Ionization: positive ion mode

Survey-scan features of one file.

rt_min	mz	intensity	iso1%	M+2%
4.35	612.179	8.1e0	-	-
4.35	111.522	4.0e0	-	-
4.36	143.042	3.5e0	-	-
4.36	100.509	9.0e0	-	-
4.37	154.994	1.3e1	-	-
4.37	112.966	1.1e1	-	-
4.37	169.997	7.1e0	-	-
4.38	812.136	2.0e1	-	-
4.39	771.211	1.8e1	-	-
4.39	105.033	1.6e1	-	-
4.39	433.125	6.1e0	-	-
4.41	1305.277	2.3e1	-	-
4.41	785.206	1.6e1	-	-
4.41	1249.351	1.5e1	-	-
4.41	1271.334	1.4e1	-	-
4.41	677.073	5.1e0	-	-
4.42	840.132	3.1e1	-	-
4.42	559.071	2.6e1	-	-
4.42	339.566	7.1e0	-	-
4.43	803.232	9.1e0	-	-
4.43	137.983	4.1e0	-	-
4.44	172.000	7.1e0	-	-
4.44	102.009	5.9e0	-	-
4.45	579.182	2.9e1	-	-
4.45	149.954	7.1e0	-	-
4.46	110.023	1.3e1	-	-
4.46	100.512	1.0e1	-	-
4.46	112.021	9.1e0	-	-
4.47	155.038	1.2e1	-	-
4.47	182.991	8.0e0	-	-
4.48	156.972	9.9e0	-	-
4.50	772.234	1.1e1	-	-
4.50	629.224	4.1e0	-	-
4.51	577.172	1.4e1	-	-
4.51	624.167	4.1e0	-	-
4.52	110.018	1.1e1	-	-
4.52	111.022	3.7e1	-	-
4.53	594.969	6.1e0	-	-
4.53	890.457	3.0e0	-	-
4.53	116.981	3.0e0	-	-
